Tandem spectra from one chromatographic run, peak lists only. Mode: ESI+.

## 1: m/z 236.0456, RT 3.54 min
107.015,228
118.963,193
119.092,214
125.002,786
135.969,193
143.010,214
165.992,359
176.984,1000
176.999,365
183.025,214
193.030,303
194.992,365
195.046,248
221.048,255

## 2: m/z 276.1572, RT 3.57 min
132.992,199
134.973,128
136.952,133
149.021,196
151.960,145
158.971,133
176.984,1000
177.002,326
177.007,324
194.997,339
203.000,334
219.025,143
230.134,143
236.037,233

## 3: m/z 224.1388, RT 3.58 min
91.056,384
92.058,185
93.069,424
99.041,96
105.045,96
107.047,99
119.046,162
120.047,103
121.065,537
137.959,119
156.068,99
165.054,1000
178.974,113
201.071,103

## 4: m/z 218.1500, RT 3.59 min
85.029,1000
116.964,189
120.958,174
131.972,193
132.995,212
133.011,185
135.946,170
136.954,239
144.096,239
148.990,668
154.963,139
159.064,189
176.983,761
194.992,224

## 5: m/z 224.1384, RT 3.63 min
79.054,73
80.055,70
91.053,500
93.069,490
103.054,126
111.982,90
119.048,151
121.063,234
122.069,78
140.067,80
161.074,60
165.055,1000
166.057,136
169.031,133

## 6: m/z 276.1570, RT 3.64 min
132.993,89
135.942,63
148.987,111
149.022,124
149.986,61
158.975,113
176.985,1000
179.003,64
194.995,214
201.000,62
203.000,78
204.000,61
212.128,74
230.141,70

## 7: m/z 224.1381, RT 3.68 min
80.056,55
81.036,51
84.089,58
91.056,417
92.050,58
93.069,499
94.073,107
119.063,55
121.065,304
140.020,62
165.055,1000
166.060,140
207.092,55
222.114,60

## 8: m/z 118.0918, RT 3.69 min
77.664,188
84.839,188
86.857,313
86.876,344
88.334,344
90.530,219
105.534,1000

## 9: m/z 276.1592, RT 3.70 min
132.995,235
148.990,118
149.023,147
153.954,159
153.963,156
158.976,141
176.985,1000
177.011,99
194.994,161
195.005,171
203.001,273
234.960,94
236.034,154
258.140,99

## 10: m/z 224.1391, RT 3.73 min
79.061,93
84.957,87
91.055,476
92.065,77
93.069,553
98.973,87
102.046,119
107.050,212
110.066,85
119.046,156
121.067,190
165.055,1000
169.031,140
222.106,124

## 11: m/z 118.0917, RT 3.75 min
100.110,1000
105.039,812
106.944,906
107.038,1000
112.896,406
112.916,594
112.978,406

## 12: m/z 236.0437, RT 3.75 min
125.003,648
125.962,218
134.982,188
135.968,236
144.970,206
153.954,194
158.975,200
167.050,376
171.024,224
176.973,297
176.984,1000
177.991,327
193.027,824
193.044,188

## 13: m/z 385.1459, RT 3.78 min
84.040,167
88.023,290
130.048,167
134.029,1000
136.065,909
136.079,183
137.065,172
206.953,172
250.074,393
276.953,199
281.062,177
332.859,183
349.833,172
370.976,172

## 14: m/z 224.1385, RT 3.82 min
79.049,129
91.055,1000
93.072,569
103.059,145
119.048,298
121.065,506
122.068,231
136.060,227
136.992,125
159.025,137
165.053,686
165.062,310
181.038,129
213.033,157

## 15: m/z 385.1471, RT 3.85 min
88.021,328
134.026,643
136.062,1000
136.104,44
137.065,40
148.045,74
232.062,51
250.073,88
250.090,45
251.078,57

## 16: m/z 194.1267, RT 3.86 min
88.019,41
88.026,54
92.026,85
107.048,75
107.059,82
119.034,162
135.044,134
136.061,1000
137.050,103

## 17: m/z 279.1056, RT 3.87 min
118.942,317
132.996,262
135.946,269
136.954,326
148.990,341
149.023,743
153.955,417
162.967,291
173.050,226
176.986,1000
194.996,288
196.005,231
205.015,243
219.054,326

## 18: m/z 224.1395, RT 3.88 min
91.056,478
92.056,134
93.070,397
103.043,54
114.985,58
119.053,92
121.065,182
121.079,87
132.082,54
165.056,1000
173.984,54
183.094,60
184.934,61
224.138,254

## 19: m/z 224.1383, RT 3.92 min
77.037,123
86.056,136
91.055,566
92.061,377
93.070,732
103.054,136
119.050,180
121.064,886
133.004,140
136.047,145
160.042,162
165.054,1000
166.062,224
212.797,145

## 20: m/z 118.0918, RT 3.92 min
86.996,21
88.932,94
89.094,49
106.941,87
118.089,1000

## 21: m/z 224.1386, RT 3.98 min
77.037,204
91.054,1000
91.063,221
93.069,817
93.079,142
102.043,137
119.043,212
121.064,733
141.994,142
149.026,317
165.057,896
165.073,183
166.052,325
176.139,162

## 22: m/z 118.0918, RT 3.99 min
80.946,1000
98.976,759

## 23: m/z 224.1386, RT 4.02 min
79.062,95
85.086,82
91.065,144
92.059,101
93.072,273
118.065,90
119.050,106
121.065,593
121.095,93
132.965,93
139.109,119
149.022,95
165.054,1000
166.062,98

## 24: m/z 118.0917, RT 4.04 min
80.025,187
84.044,593
102.053,875
114.061,1000

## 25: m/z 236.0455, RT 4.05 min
88.932,121
93.059,121
98.061,121
125.004,448
127.038,134
153.956,201
162.974,121
163.980,130
175.021,138
176.984,1000
193.033,222
195.001,272
199.934,142
210.945,125

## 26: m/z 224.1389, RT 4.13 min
90.044,135
90.908,120
91.054,767
93.069,637
94.078,135
103.055,291
121.067,378
149.027,138
165.020,113
165.053,1000
165.070,171
166.057,273
166.919,113
216.968,113

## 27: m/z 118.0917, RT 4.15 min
100.051,1000

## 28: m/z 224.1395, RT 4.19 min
78.052,56
79.058,58
91.054,421
93.070,527
95.051,45
105.046,78
121.064,274
137.061,50
150.021,64
165.055,1000
166.058,253
209.106,56

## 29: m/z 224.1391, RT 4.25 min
90.909,52
91.056,506
92.059,111
92.066,52
93.070,560
104.054,53
105.043,77
121.058,78
121.067,177
122.068,94
136.045,77
165.054,1000
165.091,61
166.052,77

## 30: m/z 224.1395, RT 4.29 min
79.054,45
91.053,160
92.060,43
93.070,268
103.056,81
119.049,45
121.067,65
165.055,1000
166.058,81
209.128,71

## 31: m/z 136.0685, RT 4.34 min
77.108,171
94.037,743
107.046,1000
109.052,743
111.026,657
119.033,686
127.161,400

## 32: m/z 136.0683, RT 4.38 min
88.934,75
92.022,99
92.954,78
93.029,152
94.039,171
106.061,87
109.046,56
119.036,1000
119.145,53
120.041,99
124.021,40

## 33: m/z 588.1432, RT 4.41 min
136.064,211
206.003,235
207.990,528
248.988,185
248.993,238
249.000,296
250.005,668
262.003,390
268.014,208
268.106,208
303.011,238
303.024,249
340.036,1000
453.059,455

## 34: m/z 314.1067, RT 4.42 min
97.028,251
136.062,1000
137.047,67
137.065,102
164.056,127
179.040,61
248.077,46
296.082,133

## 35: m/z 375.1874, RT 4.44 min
106.067,298
168.067,267
169.073,366
169.088,473
175.060,282
183.092,1000
184.095,359
185.113,252
186.111,366
198.109,267
216.042,298
246.131,496
331.149,275
364.205,267

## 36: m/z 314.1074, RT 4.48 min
97.029,243
119.032,78
119.045,40
136.062,1000
137.071,43
164.056,111
178.079,70
219.070,41
248.078,49
296.077,59

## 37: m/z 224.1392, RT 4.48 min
79.055,162
91.056,432
92.058,220
93.069,220
93.115,75
95.056,68
119.048,143
120.055,87
121.064,438
154.053,68
165.055,1000
166.059,234
185.094,85
224.139,324

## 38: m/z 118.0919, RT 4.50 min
103.867,171
105.867,1000
112.984,715
116.056,772

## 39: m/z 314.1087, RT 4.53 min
97.030,240
116.913,248
130.052,372
130.087,542
136.062,520
136.072,426
137.046,349
177.081,302
182.978,248
187.107,1000
193.046,450
196.084,279
229.881,271
260.108,271

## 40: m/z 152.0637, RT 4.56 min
80.022,491
93.007,509
94.066,491
100.000,123
132.061,421
135.030,1000
135.049,702
135.106,386
144.028,211
150.078,439

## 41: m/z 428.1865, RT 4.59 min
131.055,169
131.062,157
136.063,1000
147.093,155
175.085,415
203.079,275
247.078,148
266.116,161
268.101,265
344.120,987
374.131,167
392.144,629
393.153,195
410.160,638

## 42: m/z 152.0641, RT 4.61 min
93.009,109
107.031,102
109.058,83
110.035,1000
111.037,106
111.047,121
120.066,91
128.047,355
129.053,159
129.980,128
135.029,842
135.049,106
136.031,151
146.945,94

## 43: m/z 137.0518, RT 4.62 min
99.951,516
110.036,145
110.061,484
111.038,436
119.033,1000
119.053,355
131.950,226

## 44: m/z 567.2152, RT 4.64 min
126.053,275
152.056,1000
152.068,237
224.891,237
230.102,282
241.999,244
324.134,282
336.000,252
377.211,237
430.892,237
438.511,260
475.099,260
478.960,244
532.120,237

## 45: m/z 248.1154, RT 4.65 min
83.061,1000
119.057,218
129.068,324
130.055,176
145.077,176
147.059,287
152.930,197
159.090,553
168.061,207
170.992,181
194.074,181
202.095,213
202.154,186
219.100,266

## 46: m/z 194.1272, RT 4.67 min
107.049,443
135.044,1000
136.047,119
138.071,54

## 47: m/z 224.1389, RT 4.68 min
77.041,104
79.054,117
89.040,91
91.054,435
93.069,413
120.056,65
121.064,206
150.981,74
157.096,73
164.128,123
165.054,1000
166.059,91
197.067,56
222.117,56

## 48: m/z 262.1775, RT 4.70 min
85.029,1000
136.945,234
136.954,473
141.959,378
145.049,536
153.954,383
159.962,198
159.975,216
176.984,599
179.003,225
179.999,261
186.087,239
203.090,351
260.095,167

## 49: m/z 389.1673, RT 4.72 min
98.058,219
149.024,1000
158.096,265
168.092,219
172.101,212
184.113,324
200.128,219
203.069,212
215.901,212
217.880,219
276.869,232
277.078,219
328.134,225
371.135,212

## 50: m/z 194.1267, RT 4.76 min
72.937,45
105.070,86
107.050,581
133.065,41
133.085,48
135.044,1000
136.050,73
177.071,41

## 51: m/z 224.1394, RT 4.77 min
91.055,1000
93.069,936
103.054,150
107.049,156
118.037,126
119.049,247
121.064,365
134.026,89
139.000,89
149.024,156
163.039,126
165.055,759
165.099,83
166.058,209

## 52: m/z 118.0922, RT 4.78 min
89.744,113
104.530,113
105.039,528
108.962,1000

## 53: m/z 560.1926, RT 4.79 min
124.042,151
156.012,956
157.014,133
182.026,208
268.026,105
269.056,158
269.066,146
302.082,262
302.101,102
431.125,1000
432.133,157
485.127,122
542.159,176
543.161,137

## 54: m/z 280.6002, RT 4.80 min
84.044,704
124.038,127
128.016,292
130.049,383
149.022,173
156.012,1000
157.016,142
158.021,111
164.016,206
182.027,391
210.023,100
219.061,115
268.027,104
279.094,372

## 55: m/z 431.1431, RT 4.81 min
136.064,1000
153.072,216
164.133,184
187.107,184
244.147,189
257.072,184
271.104,189
281.120,263
282.877,179
339.997,211
368.033,184
373.451,189
429.118,226
429.156,442

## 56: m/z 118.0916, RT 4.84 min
81.954,39
91.054,152
93.072,166
103.055,579
104.145,25
111.981,73
118.088,1000

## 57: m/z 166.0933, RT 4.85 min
91.054,117
100.066,74
103.055,322
104.057,41
107.050,41
120.081,1000
121.084,129

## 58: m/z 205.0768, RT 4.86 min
90.947,160
98.989,133
122.104,165
130.980,133
138.979,138
140.109,1000
141.111,271
142.107,144
149.001,181
158.977,144
165.032,452
179.050,160
186.113,372
189.114,186

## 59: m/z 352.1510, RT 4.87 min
94.064,145
113.017,178
120.082,204
170.080,198
188.040,132
221.082,191
231.079,127
234.071,145
249.070,481
250.119,174
290.135,741
290.160,189
308.144,1000
309.136,149

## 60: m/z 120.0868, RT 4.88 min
91.054,285
92.058,42
93.071,115
103.054,1000
104.058,165

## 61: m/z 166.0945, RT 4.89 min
91.054,109
93.070,52
103.054,365
104.058,44
120.081,1000
121.084,164

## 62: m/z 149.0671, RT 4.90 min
77.038,65
79.057,130
84.047,60
91.057,72
103.055,1000
104.058,115
105.048,72
107.048,239
120.093,67
121.036,55
131.048,47
137.044,85

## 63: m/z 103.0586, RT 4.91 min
77.037,1000
95.048,982
97.055,500

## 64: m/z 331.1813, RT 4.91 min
103.055,115
120.081,1000
121.084,141
149.060,50
166.087,680
166.109,43
167.090,69

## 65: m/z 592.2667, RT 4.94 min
121.075,312
136.061,88
166.085,63
187.086,57
232.107,366
233.091,105
250.120,1000
250.138,223
250.163,59
251.126,184

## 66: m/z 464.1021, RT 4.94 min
136.063,59
162.078,271
162.091,62
188.055,144
192.051,173
252.074,1000
253.074,50

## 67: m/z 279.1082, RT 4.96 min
135.944,325
136.954,540
148.988,257
149.023,1000
149.038,248
153.957,524
176.985,955
177.988,260
178.989,238
183.033,238
194.996,415
196.001,415
203.000,389
219.059,556

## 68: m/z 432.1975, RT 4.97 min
97.075,239
120.083,232
130.084,254
166.086,1000
168.057,239
228.015,268
246.069,232
249.088,326
250.125,232
279.934,254
343.089,312
377.090,254
409.112,283
430.149,232

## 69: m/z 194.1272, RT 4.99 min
86.060,59
89.040,91
105.070,238
105.079,101
106.066,91
106.074,122
107.049,291
133.066,124
135.044,1000
136.042,77
138.072,93
176.066,56
177.103,101
192.135,85

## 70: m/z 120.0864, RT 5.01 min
91.057,146
103.053,982
104.059,101
105.047,101
118.086,1000

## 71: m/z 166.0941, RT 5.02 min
91.056,109
93.069,96
103.055,534
120.082,1000
121.084,177

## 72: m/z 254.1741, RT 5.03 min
105.071,106
112.067,66
167.118,101
168.071,72
192.062,112
193.089,176
193.118,70
194.130,75
195.114,1000
195.128,228
202.100,112
203.061,75
210.130,73
235.105,72

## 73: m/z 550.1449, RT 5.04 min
86.059,91
90.039,91
97.028,234
112.051,1000
119.092,89
147.120,102
192.026,124
227.106,102
228.086,91
236.148,91
250.112,215
327.056,94
394.069,91
532.102,94

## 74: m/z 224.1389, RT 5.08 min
79.055,148
91.056,285
93.069,477
107.052,143
121.064,310
162.052,228
162.060,346
163.043,173
165.054,1000
166.061,135
167.049,112
180.065,468
209.046,491
209.068,118

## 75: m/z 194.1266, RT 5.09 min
87.043,50
89.039,89
90.950,51
96.064,47
105.067,222
106.072,50
107.049,470
133.064,109
134.067,121
135.044,1000
138.068,95
177.099,93
192.138,64
194.125,137

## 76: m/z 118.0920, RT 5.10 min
87.086,80
90.885,92
91.053,195
98.982,299
102.054,299
103.056,1000
114.044,414

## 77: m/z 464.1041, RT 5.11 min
84.956,92
136.062,103
149.072,101
162.079,341
163.073,112
188.061,176
192.054,489
206.072,120
207.070,99
234.066,150
252.073,1000
252.223,84
253.073,208
296.015,82

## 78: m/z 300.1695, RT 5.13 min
142.064,205
154.072,182
154.086,1000
158.084,222
171.112,352
177.932,182
207.985,182
214.094,193
222.060,176
237.127,466
237.152,182
268.891,210
284.127,347
285.116,199

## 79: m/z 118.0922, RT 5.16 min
97.049,593
97.993,333
103.052,1000
106.015,556
112.994,593
113.963,204

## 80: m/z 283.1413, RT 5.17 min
91.053,241
130.048,217
130.068,125
133.079,83
137.059,1000
138.066,145
153.040,162
153.063,89
154.085,278
220.100,79
237.128,84
266.103,400
267.094,78
267.114,75

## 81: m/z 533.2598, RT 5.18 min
211.090,637
224.092,360
224.097,381
225.101,273
240.115,540
241.097,568
257.139,288
258.128,475
368.176,690
369.156,349
386.184,619
515.220,867
515.234,1000
516.233,604

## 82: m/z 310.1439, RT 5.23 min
87.031,987
113.964,413
189.118,462
192.056,400
195.074,413
208.878,500
229.021,400
235.058,450
235.112,425
244.103,650
251.019,400
264.122,1000
268.898,425
296.141,637

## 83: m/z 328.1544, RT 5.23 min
103.056,128
112.040,72
120.080,329
132.079,93
144.083,96
166.087,449
178.087,208
246.113,120
264.126,646
292.119,616
293.118,71
310.127,1000
310.159,82
311.132,250

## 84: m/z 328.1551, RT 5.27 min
91.053,90
103.054,104
105.070,130
120.081,184
120.091,94
132.081,270
166.086,482
178.088,174
246.111,115
264.123,534
292.117,775
293.121,156
310.128,1000
311.133,103

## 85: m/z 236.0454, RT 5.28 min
118.057,222
120.042,284
124.974,176
125.002,1000
135.946,335
136.077,659
143.045,216
149.078,233
175.013,205
176.986,659
177.990,284
179.081,233
193.031,489
194.993,369

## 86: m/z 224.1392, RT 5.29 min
91.054,821
93.070,706
95.050,138
103.052,159
119.050,92
121.064,310
131.951,95
149.023,146
163.038,363
164.042,148
165.053,1000
177.069,151
183.065,113
187.116,90

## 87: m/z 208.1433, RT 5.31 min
104.061,241
105.028,118
106.990,113
107.049,552
121.090,153
149.061,1000
149.075,266
150.059,118
161.072,143
181.037,153
184.965,143
201.007,167
203.021,113
204.945,148

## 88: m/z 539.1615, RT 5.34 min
180.064,761
197.094,556
242.066,791
323.087,500
387.106,452
415.100,653
433.113,1000
451.108,429
451.122,553
475.117,605
479.112,593
493.137,754
497.127,455
521.122,791

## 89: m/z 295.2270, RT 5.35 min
119.093,184
123.088,233
151.002,194
152.054,1000
152.074,228
153.039,417
175.087,262
182.128,529
193.106,267
207.116,374
221.034,301
236.177,476
278.190,801
278.204,417

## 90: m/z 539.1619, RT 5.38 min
180.066,688
241.083,252
242.063,381
244.084,293
307.113,269
369.094,390
415.099,520
433.108,632
451.114,584
475.105,255
475.123,487
493.130,1000
497.122,329
521.128,702

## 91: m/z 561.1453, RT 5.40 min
129.102,500
155.078,1000
172.144,514
209.102,786
236.994,514
257.065,471
275.955,614
285.106,514
314.023,729
383.109,557
392.005,471
471.356,528
502.239,514
561.146,957
